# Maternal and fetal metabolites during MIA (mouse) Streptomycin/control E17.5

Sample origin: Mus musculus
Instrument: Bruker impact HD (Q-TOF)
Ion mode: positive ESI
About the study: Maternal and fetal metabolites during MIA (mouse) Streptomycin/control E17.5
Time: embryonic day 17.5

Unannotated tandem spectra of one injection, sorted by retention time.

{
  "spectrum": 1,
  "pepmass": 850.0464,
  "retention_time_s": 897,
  "peakList": {"231.1929": 44, "244.9222": 46, "246.9090": 50, "258.9574": 40, "299.9218": 80, "319.9220": 51, "328.9745": 43, "359.9478": 95, "431.9363": 82, "451.9585": 47, "543.9642": 124, "563.9651": 159, "565.0172": 52, "655.9719": 108, "675.9769": 241, "676.0430": 50, "693.9789": 44, "695.3597": 46, "695.9919": 59, "807.9968": 999, "809.0062": 170, "850.0460": 554}
}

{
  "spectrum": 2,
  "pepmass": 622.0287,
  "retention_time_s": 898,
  "peakList": {"98.0009": 49, "129.9434": 41, "184.9758": 52, "202.9852": 59, "212.9118": 49, "245.9070": 85, "245.9413": 102, "246.9223": 58, "247.9095": 43, "266.9302": 44, "288.9294": 55, "289.9493": 76, "290.9319": 64, "333.9512": 84, "334.9430": 49, "345.7378": 61, "373.9605": 44, "393.9718": 122, "467.7371": 46, "476.0037": 47, "563.7291": 43, "622.0297": 999}
}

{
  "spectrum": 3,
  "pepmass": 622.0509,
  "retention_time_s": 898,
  "peakList": {"182.9722": 454, "245.9375": 636, "247.9329": 545, "254.9278": 500, "263.9476": 533, "267.9500": 692, "272.9332": 533, "274.9321": 556, "285.9546": 454, "288.9342": 431, "290.9242": 601, "292.9179": 386, "311.9478": 545, "329.9546": 443, "331.9525": 669, "415.9701": 999, "455.9801": 511, "477.9939": 443, "523.2004": 375, "540.9313": 386, "551.7164": 375, "605.7628": 408}
}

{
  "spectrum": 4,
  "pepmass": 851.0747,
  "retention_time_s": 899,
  "peakList": {"226.8956": 85, "245.9399": 75, "248.9130": 71, "254.9720": 71, "258.9578": 55, "266.9301": 78, "270.8590": 57, "299.9452": 61, "337.9474": 57, "339.9450": 62, "359.9431": 116, "431.9381": 62, "451.9341": 62, "499.1746": 64, "523.9427": 84, "543.9821": 109, "563.9630": 137, "583.9705": 57, "655.9788": 64, "675.9792": 185, "807.9997": 999, "809.0120": 148}
}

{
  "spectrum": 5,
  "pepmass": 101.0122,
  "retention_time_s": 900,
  "peakList": {"74.9364": 69, "87.0031": 437, "88.0014": 283, "88.0222": 302, "88.1092": 79, "89.9459": 82, "90.9478": 999, "91.0081": 88, "96.0059": 223, "96.8628": 104, "97.0076": 657, "98.0084": 151, "98.9827": 201, "99.0136": 346}
}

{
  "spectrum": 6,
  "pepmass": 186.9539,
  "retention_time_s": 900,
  "peakList": {"74.9531": 142, "84.9554": 191, "103.9394": 158, "105.9349": 300, "114.9708": 272, "116.9711": 368, "117.9795": 419, "118.9406": 310, "119.9245": 114, "119.9730": 458, "123.9456": 124, "128.9480": 368, "135.9427": 417, "136.9512": 295, "139.9866": 127, "145.9293": 189, "154.9643": 176, "159.9693": 186, "161.9696": 140, "163.9399": 650, "181.9495": 999, "181.9804": 163}
}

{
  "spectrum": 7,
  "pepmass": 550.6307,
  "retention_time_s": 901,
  "peakList": {"146.8292": 146, "218.8646": 112, "218.9685": 97, "238.9514": 105, "245.9395": 251, "250.9141": 142, "256.9764": 105, "321.9237": 262, "339.9246": 101, "467.9240": 131, "468.0323": 86, "491.7166": 187, "509.3502": 123, "513.7053": 90, "526.4999": 243, "526.9926": 999, "527.9969": 296, "528.4777": 94, "529.2189": 112, "536.9670": 168, "537.0110": 262, "550.6343": 232}
}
